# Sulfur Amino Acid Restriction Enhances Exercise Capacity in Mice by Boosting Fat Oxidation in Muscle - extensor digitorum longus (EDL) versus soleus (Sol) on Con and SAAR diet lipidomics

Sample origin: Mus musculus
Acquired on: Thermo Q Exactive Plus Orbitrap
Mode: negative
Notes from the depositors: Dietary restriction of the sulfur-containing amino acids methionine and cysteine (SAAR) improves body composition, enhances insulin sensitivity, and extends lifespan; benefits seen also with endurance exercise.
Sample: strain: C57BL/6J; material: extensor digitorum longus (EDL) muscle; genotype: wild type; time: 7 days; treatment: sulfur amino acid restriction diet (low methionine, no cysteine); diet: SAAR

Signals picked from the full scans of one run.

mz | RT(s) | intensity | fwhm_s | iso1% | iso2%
764.423 | 566 | 9.1e5 | 10 | 39 | -
369.301 | 566 | 6.7e5 | 17 | 25 | -
239.181 | 566 | 5.7e5 | 11 | - | -
397.369 | 566 | 5.3e5 | 13 | 38 | -
597.453 | 566 | 4.6e5 | 10 | - | -
701.427 | 566 | 4.2e5 | 11 | 48 | -
487.356 | 566 | 3.8e5 | 13 | 51 | 25
251.202 | 566 | 3.3e5 | 27 | - | -
263.202 | 566 | 2.9e5 | 20 | - | -
619.435 | 566 | 2.6e5 | 11 | - | -
535.437 | 566 | 2.3e5 | 20 | - | -
586.397 | 566 | 1.7e5 | 7 | - | -
732.446 | 566 | 1.4e5 | 13 | - | -
695.312 | 567 | 7.6e5 | 10 | 43 | -
514.375 | 567 | 5.6e5 | 11 | - | -
425.327 | 567 | 3.4e5 | 27 | - | -
435.177 | 567 | 3.1e5 | 13 | - | -
567.463 | 567 | 2.5e5 | 49 | - | -
585.395 | 567 | 2.4e5 | 8 | - | -
326.278 | 567 | 2.3e5 | 35 | - | -
516.391 | 567 | 2.2e5 | 19 | - | -
851.462 | 567 | 2.1e5 | 10 | - | -
259.119 | 567 | 1.9e5 | 10 | - | -
474.082 | 567 | 1.9e5 | 10 | - | -
503.315 | 567 | 1.9e5 | 11 | - | -
469.331 | 567 | 1.6e5 | 26 | - | -
359.222 | 567 | 1.6e5 | 10 | - | -
843.486 | 567 | 1.6e5 | 62 | - | -
935.499 | 569 | 9.3e5 | 10 | 66 | 21
437.236 | 569 | 5.4e5 | 15 | - | -
463.208 | 569 | 4.9e5 | 18 | 36 | -
715.442 | 569 | 4.3e5 | 10 | 56 | -
698.286 | 569 | 3.9e5 | 8 | - | -
439.196 | 569 | 3.6e5 | 11 | - | -
977.562 | 569 | 3.5e5 | 18 | - | -
975.547 | 569 | 2.6e5 | 17 | 75 | -
284.177 | 569 | 2.1e5 | 10 | - | -
257.140 | 569 | 2.1e5 | 11 | - | -
363.214 | 569 | 1.9e5 | 10 | - | -
941.616 | 569 | 1.9e5 | 7 | - | -
471.083 | 569 | 1.8e5 | 14 | - | -
956.541 | 569 | 1.7e5 | 6 | - | -
703.494 | 569 | 1.7e5 | 8 | - | -
309.102 | 569 | 1.3e5 | 19 | - | -
528.182 | 570 | 8.0e5 | 14 | 38 | -
611.411 | 570 | 7.2e5 | 10 | 61 | -
285.243 | 570 | 4.5e5 | 15 | - | -
823.440 | 570 | 4.4e5 | 8 | 61 | -
339.253 | 570 | 4.3e5 | 17 | - | -
460.043 | 570 | 4.2e5 | 13 | - | -
477.082 | 570 | 4.0e5 | 10 | - | -
641.406 | 570 | 3.7e5 | 10 | - | -
724.275 | 570 | 3.6e5 | 10 | - | -
377.214 | 570 | 3.5e5 | 13 | - | -
464.287 | 570 | 3.4e5 | 21 | - | -
671.267 | 570 | 3.3e5 | 7 | - | -
521.327 | 570 | 2.8e5 | 10 | - | -
641.318 | 570 | 2.6e5 | 8 | - | -
726.273 | 570 | 2.3e5 | 8 | - | -
215.092 | 570 | 2.0e5 | 11 | - | -
593.478 | 570 | 2.0e5 | 24 | - | -
397.178 | 570 | 2.0e5 | 11 | - | -
428.072 | 570 | 2.0e5 | 6 | - | -
598.433 | 570 | 1.8e5 | 29 | - | -
507.405 | 570 | 1.8e5 | 20 | - | -
463.306 | 570 | 1.7e5 | 17 | - | -
509.421 | 571 | 1.1e6 | 21 | 46 | -
703.396 | 571 | 9.0e5 | 11 | 38 | -
826.487 | 571 | 7.0e5 | 32 | 52 | -
393.205 | 571 | 6.7e5 | 14 | 25 | -
886.508 | 571 | 5.9e5 | 42 | 59 | -
422.230 | 571 | 4.7e5 | 35 | - | -
431.330 | 571 | 4.6e5 | 10 | 41 | -
999.812 | 571 | 4.5e5 | 13 | - | -
850.458 | 571 | 4.4e5 | 10 | - | -
937.565 | 571 | 4.4e5 | 7 | 55 | -
624.500 | 571 | 4.2e5 | 8 | 64 | -
462.040 | 571 | 4.2e5 | 15 | - | -
515.387 | 571 | 3.8e5 | 18 | - | -
847.484 | 571 | 3.6e5 | 14 | 55 | -
542.406 | 571 | 3.5e5 | 14 | - | -
637.366 | 571 | 3.2e5 | 8 | - | -
341.197 | 571 | 2.6e5 | 11 | - | -
679.351 | 571 | 2.3e5 | 10 | - | -
675.390 | 571 | 2.3e5 | 13 | 47 | -
956.586 | 571 | 2.2e5 | 11 | - | -
481.243 | 571 | 1.9e5 | 14 | - | -
660.236 | 571 | 1.8e5 | 8 | - | -
313.400 | 573 | 6.1e5 | 11 | - | -
727.515 | 573 | 5.6e5 | 14 | 55 | -
490.302 | 573 | 4.8e5 | 18 | - | -
779.621 | 573 | 3.6e5 | 8 | 77 | -
553.447 | 573 | 2.9e5 | 53 | - | -
969.645 | 573 | 2.8e5 | 11 | - | -
384.312 | 573 | 2.7e5 | 15 | - | -
479.282 | 573 | 2.5e5 | 15 | - | -
979.575 | 573 | 2.4e5 | 8 | 73 | -
265.217 | 573 | 2.4e5 | 25 | - | -
475.081 | 573 | 2.0e5 | 13 | - | -
787.463 | 573 | 2.0e5 | 14 | - | -
245.103 | 573 | 2.0e5 | 28 | - | -
565.447 | 573 | 1.9e5 | 22 | - | -
641.478 | 573 | 1.8e5 | 11 | - | -
717.542 | 573 | 1.8e5 | 8 | - | -
558.402 | 573 | 1.7e5 | 63 | - | -
740.288 | 573 | 1.6e5 | 7 | - | -
957.597 | 574 | 7.8e5 | 7 | 61 | 22
647.408 | 574 | 6.9e5 | 10 | 52 | -
681.400 | 574 | 6.2e5 | 8 | 32 | -
539.431 | 574 | 5.8e5 | 21 | - | -
572.417 | 574 | 4.3e5 | 19 | 36 | -
540.435 | 574 | 3.3e5 | 21 | - | -
279.163 | 574 | 3.1e5 | 10 | - | -
870.513 | 574 | 3.0e5 | 47 | - | -
349.275 | 574 | 2.9e5 | 24 | - | -
744.396 | 574 | 2.4e5 | 7 | - | -
359.259 | 574 | 2.3e5 | 22 | - | -
465.280 | 574 | 2.3e5 | 19 | - | -
738.291 | 574 | 2.2e5 | 6 | - | -
519.311 | 574 | 2.0e5 | 7 | - | -
411.215 | 574 | 1.4e5 | 19 | - | -
463.283 | 576 | 7.7e5 | 19 | - | -
389.291 | 576 | 6.7e5 | 19 | 30 | -
638.514 | 576 | 3.1e5 | 7 | 57 | -
717.377 | 576 | 2.0e5 | 7 | - | -
507.311 | 576 | 1.9e5 | 51 | - | -
231.087 | 576 | 1.8e5 | 21 | - | -
888.520 | 576 | 1.7e5 | 57 | - | -
651.383 | 576 | 1.5e5 | 8 | - | -
487.327 | 577 | 1.1e6 | 21 | 29 | -
971.613 | 577 | 7.1e5 | 7 | 51 | -
717.411 | 577 | 4.9e5 | 10 | - | -
427.307 | 577 | 2.8e5 | 19 | - | -
769.454 | 577 | 2.6e5 | 8 | - | -
965.597 | 577 | 2.3e5 | 7 | 72 | -
868.498 | 577 | 2.3e5 | 52 | - | -
355.322 | 577 | 2.2e5 | 21 | - | -
655.333 | 577 | 2.0e5 | 7 | - | -
808.479 | 577 | 1.4e5 | 25 | - | -
481.426 | 578 | 8.0e5 | 14 | 44 | -
542.197 | 578 | 7.4e5 | 19 | 37 | -
451.252 | 578 | 6.9e5 | 21 | 29 | -
741.531 | 578 | 5.9e5 | 10 | 45 | -
465.395 | 578 | 3.9e5 | 24 | - | -
391.230 | 578 | 3.2e5 | 21 | - | -
793.634 | 578 | 3.1e5 | 11 | 61 | -
689.406 | 578 | 2.2e5 | 14 | - | -
707.382 | 578 | 2.2e5 | 10 | - | -
490.098 | 578 | 1.6e5 | 14 | - | -
243.124 | 578 | 1.5e5 | 33 | - | -
295.228 | 578 | 1.3e5 | 8 | - | -
314.396 | 580 | 6.4e5 | 13 | - | -
979.615 | 580 | 4.4e5 | 7 | 48 | -
493.298 | 580 | 3.5e5 | 18 | - | -
752.307 | 580 | 3.4e5 | 11 | - | -
765.640 | 580 | 3.3e5 | 7 | 49 | -
771.468 | 580 | 3.1e5 | 13 | - | -
544.421 | 580 | 3.0e5 | 13 | - | -
665.398 | 580 | 3.0e5 | 8 | - | -
453.212 | 580 | 2.5e5 | 19 | - | -
487.392 | 580 | 2.3e5 | 7 | - | -
457.317 | 580 | 2.2e5 | 6 | - | -
609.474 | 580 | 2.1e5 | 45 | - | -
489.096 | 580 | 2.0e5 | 18 | - | -
834.464 | 580 | 2.0e5 | 13 | - | -
418.274 | 580 | 1.9e5 | 6 | - | -
491.097 | 580 | 1.9e5 | 22 | - | -
828.499 | 580 | 1.8e5 | 36 | - | -
471.332 | 580 | 1.7e5 | 26 | - | -
442.088 | 580 | 1.5e5 | 6 | - | -
656.474 | 580 | 1.5e5 | 35 | - | -
611.468 | 581 | 8.5e5 | 10 | 44 | -
633.450 | 581 | 7.3e5 | 10 | 43 | -
985.629 | 581 | 7.3e5 | 11 | 86 | 31
731.426 | 581 | 6.5e5 | 17 | 47 | -
511.437 | 581 | 4.6e5 | 17 | 37 | -
449.192 | 581 | 4.5e5 | 18 | - | -
465.304 | 581 | 3.9e5 | 15 | - | -
469.354 | 581 | 3.9e5 | 11 | - | -
476.055 | 581 | 3.8e5 | 18 | 35 | 41
852.502 | 581 | 3.4e5 | 33 | 49 | -
236.105 | 581 | 3.1e5 | 39 | - | -
905.559 | 581 | 2.4e5 | 22 | - | -
686.400 | 581 | 2.3e5 | 19 | - | -
754.305 | 581 | 2.1e5 | 10 | - | -
377.231 | 581 | 2.1e5 | 13 | - | -
748.585 | 581 | 2.1e5 | 10 | - | -
333.220 | 581 | 2.1e5 | 8 | - | -
488.098 | 581 | 2.1e5 | 11 | - | -
517.403 | 581 | 1.6e5 | 10 | - | -
439.285 | 581 | 1.5e5 | 7 | - | -
239.129 | 581 | 1.5e5 | 10 | - | -
527.411 | 581 | 1.4e5 | 13 | - | -
515.301 | 581 | 1.3e5 | 8 | - | -
563.409 | 583 | 7.8e5 | 10 | 41 | -
474.059 | 583 | 4.6e5 | 21 | - | -
523.437 | 583 | 2.5e5 | 33 | - | -
373.275 | 583 | 2.1e5 | 47 | - | -
478.227 | 583 | 1.9e5 | 8 | - | -
645.411 | 583 | 1.7e5 | 8 | - | -
